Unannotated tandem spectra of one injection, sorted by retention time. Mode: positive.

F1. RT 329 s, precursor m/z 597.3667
++++ (over 60%): 391.202,595.552
+++ (25 to 60%): 373.191,393.193,597.375
++ (5 to 25%): 96.088,158.976,159.123,191.174,231.173,253.103,254.235,267.201,286.105,297.133,315.334,344.769,375.195,383.328,388.202,390.190,391.132,392.212,396.712,534.443,555.325,577.544,595.345

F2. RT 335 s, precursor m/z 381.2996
++++ (over 60%): 381.303
++ (5 to 25%): 116.074,171.037,184.890,231.176,236.239,277.102,293.820,321.318,333.291,334.924,357.197
+ (up to 5%): 379.245

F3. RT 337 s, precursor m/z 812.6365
++++ (over 60%): 184.075
++ (5 to 25%): 185.078
+ (up to 5%): 146.988,749.500,808.542,808.590,809.577,810.488,810.596

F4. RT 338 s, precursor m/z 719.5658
++++ (over 60%): 184.075
+++ (25 to 60%): 719.574
++ (5 to 25%): 142.940,146.942,185.080,186.121,190.900,314.827,317.974,337.174,359.258,506.714,519.390,555.740,635.262,717.664
+ (up to 5%): 186.084,205.050,271.081,285.223,380.927,397.239,559.336,631.456,655.514,659.280,716.406,716.521

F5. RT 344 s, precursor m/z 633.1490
++++ (over 60%): 633.152
++ (5 to 25%): 301.059,373.093,447.119,631.442,631.496
+ (up to 5%): 162.072,175.081,209.029,226.065,285.009,288.128,304.239,344.123,352.922,353.151,371.104,373.126,452.207,472.459,473.354,495.859,540.722,578.333,580.994,629.791,630.445,631.267

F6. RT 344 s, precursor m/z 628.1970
++++ (over 60%): 355.069,371.106
+++ (25 to 60%): 223.065,224.063,357.073,372.100,373.107,429.088
++ (5 to 25%): 164.993,187.100,194.862,225.044,267.003,281.051,283.051,299.057,304.089,331.099,336.226,356.063,361.026,445.116,445.148,446.120,571.954,625.510,626.389,626.442

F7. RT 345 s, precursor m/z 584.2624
++++ (over 60%): 299.140
+++ (25 to 60%): 584.263
++ (5 to 25%): 286.133,297.124,300.143
+ (up to 5%): 211.088,213.102,225.103,227.117,239.119,240.125,257.131,269.106,271.111,271.144,284.115,285.125,287.137,298.128,301.147,569.242,582.248

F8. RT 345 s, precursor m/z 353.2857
++++ (over 60%): 353.284
++ (5 to 25%): 331.300
+ (up to 5%): 108.056,109.104,144.065,147.073,162.067,179.071,196.072,225.896,230.134,251.243,287.242,291.155,295.286,303.098,308.906,313.297,338.335,351.220,351.255

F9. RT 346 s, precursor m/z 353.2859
++++ (over 60%): 353.281
+++ (25 to 60%): 313.295
++ (5 to 25%): 113.081,125.134,131.087,145.103,148.091,167.039,207.104,239.049,295.295,301.292,331.302,351.208

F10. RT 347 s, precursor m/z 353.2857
++++ (over 60%): 353.285
++ (5 to 25%): 331.305,351.254
+ (up to 5%): 100.075,113.027,115.962,127.098,129.073,147.085,162.104,165.089,210.081,225.202,237.113,267.261,309.249,313.255,313.287,332.313,349.882

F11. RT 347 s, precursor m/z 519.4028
++++ (over 60%): 239.163,519.403
++ (5 to 25%): 237.150,240.167,303.231
+ (up to 5%): 294.212,295.223,304.235,321.241,377.268,503.411,517.384

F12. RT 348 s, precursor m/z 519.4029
++++ (over 60%): 239.164,519.403
+++ (25 to 60%): 303.231
++ (5 to 25%): 240.166,517.383
+ (up to 5%): 237.146,238.152,241.170,245.151,304.232,321.246,377.268,503.417

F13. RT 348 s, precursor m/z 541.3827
++++ (over 60%): 261.147
++ (5 to 25%): 221.146,245.161,246.158,256.264,262.147,282.285,319.222,325.212,539.411,541.388
+ (up to 5%): 191.147,197.087,215.070,276.154,284.260,289.176,317.122,317.203,382.754,385.025,396.267,421.309,499.336,522.420,538.434,539.122,539.275

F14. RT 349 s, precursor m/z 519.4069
++++ (over 60%): 239.163,519.404
++ (5 to 25%): 240.167,303.235
+ (up to 5%): 101.071,135.111,181.122,235.133,237.147,241.166,249.194,258.178,265.164,267.186,304.239,305.236,321.237,360.294,391.283,391.353,392.359,434.292,451.069,469.414,477.147,503.418,516.378,517.392

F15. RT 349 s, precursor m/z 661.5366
++++ (over 60%): 661.539
++ (5 to 25%): 329.244,391.139,659.179,659.453
+ (up to 5%): 137.058,195.105,245.033,257.192,293.198,310.954,331.105,361.330,377.276,379.171,379.313,381.300,382.659,509.274,520.493,551.327,565.211,568.635,605.294,619.448,628.366,645.415,659.227

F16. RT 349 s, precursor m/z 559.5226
++++ (over 60%): 559.519
++ (5 to 25%): 136.054,163.158,177.166,189.990,254.133,283.218,308.280,321.281,441.125,475.413,482.154,491.145,493.451,504.450,507.726,517.491,530.481,541.466,557.345,557.423,557.453,557.541
+ (up to 5%): 341.290,431.332,431.377,474.996,505.210

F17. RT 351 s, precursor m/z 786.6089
++++ (over 60%): 184.075
+++ (25 to 60%): 786.601
++ (5 to 25%): 185.077,784.582
+ (up to 5%): 186.080,617.463,782.567,784.188

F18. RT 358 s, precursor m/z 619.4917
++++ (over 60%): 619.492
+++ (25 to 60%): 339.252,617.473
++ (5 to 25%): 337.228,340.254,540.010,558.015
+ (up to 5%): 80.948,144.116,188.079,245.938,271.146,289.940,303.243,332.946,338.237,338.259,341.255,353.970,381.304,393.965,400.755,467.442,477.976,505.139,587.182,614.697,616.591

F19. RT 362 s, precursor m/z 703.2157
++++ (over 60%): 184.074
+++ (25 to 60%): 355.073,371.102
++ (5 to 25%): 223.064,266.997,268.993,281.049,283.050,285.011,286.014,298.079,300.064,308.040,343.016,357.070,372.099,373.115,429.088,430.096,431.077,445.123,446.124,447.122,504.119,559.517,560.514,664.462,701.546

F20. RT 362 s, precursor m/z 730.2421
++++ (over 60%): 184.076
++ (5 to 25%): 125.004,559.528,686.452
+ (up to 5%): 96.087,173.140,185.077,216.919,224.057,261.042,288.243,342.776,362.286,363.272,364.260,368.270,369.361,468.297,594.237,613.177,619.401,635.701,667.307,685.445,687.429,726.548,727.554,727.624

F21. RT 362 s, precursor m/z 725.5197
++++ (over 60%): 361.276
+++ (25 to 60%): 364.262
++ (5 to 25%): 184.074,203.182,279.268,362.279,365.267,484.284,583.509,725.523
+ (up to 5%): 95.086,107.049,119.087,121.105,131.084,157.103,161.141,163.149,185.136,201.131,269.226,363.276,365.234,584.518,685.427,686.429,706.516,723.537

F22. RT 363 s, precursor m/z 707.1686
++++ (over 60%): 707.167
+++ (25 to 60%): 184.075
++ (5 to 25%): 297.088,357.075,360.020,372.104,373.103,431.095,445.111,447.121
+ (up to 5%): 86.094,223.068,267.003,358.080,360.048,371.101,448.119,449.102,495.268,552.330,647.374,654.138,697.384,703.573,703.603,704.537,704.577,705.589

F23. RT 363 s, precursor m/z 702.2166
++++ (over 60%): 184.074,371.100
+++ (25 to 60%): 281.053,355.069,356.072,359.033,372.110,429.091,431.088,445.129,559.521
++ (5 to 25%): 167.055,185.078,223.065,224.064,267.000,285.013,297.080,299.056,324.973,357.074,373.094,419.220,430.096,447.121,519.151,560.525,698.351

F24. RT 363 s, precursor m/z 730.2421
++++ (over 60%): 184.076
++ (5 to 25%): 185.077,361.268,362.270,363.270,686.416,726.553
+ (up to 5%): 95.084,147.114,187.038,242.851,280.825,291.153,305.982,364.256,419.261,515.214,522.657,558.193,585.522,608.523,612.494,647.424,685.429,685.549,686.499,687.445,728.688

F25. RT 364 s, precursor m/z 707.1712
++++ (over 60%): 707.169
+++ (25 to 60%): 184.075
++ (5 to 25%): 104.109,165.120,185.079,206.906,228.206,232.043,247.238,371.119,372.108,429.096,431.088,447.122,535.676,536.673,551.327,607.386,608.381,663.463,675.369,703.570,704.565
+ (up to 5%): 173.847,277.217,299.061,373.097,704.497

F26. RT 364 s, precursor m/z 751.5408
++++ (over 60%): 361.275
+++ (25 to 60%): 387.290,390.280
++ (5 to 25%): 95.085,117.072,133.103,184.076,203.180,292.308,362.281,364.264,388.290,391.284,484.283,609.527,610.532,613.519,748.520
+ (up to 5%): 151.150,175.151,185.134,201.166,266.284,269.223,330.278,363.280,611.544,749.533

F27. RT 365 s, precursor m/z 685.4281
++++ (over 60%): 685.432
++ (5 to 25%): 82.946,124.085,184.074,207.033,225.018,333.290,355.068,559.512,560.522,570.358,638.251,683.300,683.437
+ (up to 5%): 151.092,185.081,245.186,293.123,317.997,347.155,359.023,415.099,429.880,457.315,469.227,567.171,616.790,639.307

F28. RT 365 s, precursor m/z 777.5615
++++ (over 60%): 184.075
+ (up to 5%): 124.999,185.075,186.082,385.274,387.290,390.277,635.540,730.488,774.547,774.616,775.546,777.560

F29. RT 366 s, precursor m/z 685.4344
++++ (over 60%): 685.433
++ (5 to 25%): 152.109,169.013,184.045,184.074,226.955,310.951,317.205,338.315,341.112,495.350,525.039,561.350,612.516,613.458,641.455,644.293,657.054,683.390
+ (up to 5%): 269.150,411.725,462.766,463.030,509.407,514.844,570.282,682.466,683.563

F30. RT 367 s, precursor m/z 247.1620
++++ (over 60%): 124.089
++ (5 to 25%): 148.085,189.112
+ (up to 5%): 80.948,125.097,165.114,206.142

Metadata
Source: Homo sapiens
Mass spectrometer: maXis
Preparation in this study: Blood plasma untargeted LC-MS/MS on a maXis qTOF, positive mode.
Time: 240 min after dosing
Clinical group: before antibiotics
Method: LC-MS/MS positive mode maXis
Treatment: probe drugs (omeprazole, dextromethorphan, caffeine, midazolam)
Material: blood plasma
Dataset: INN - Drug Metabolism Blood
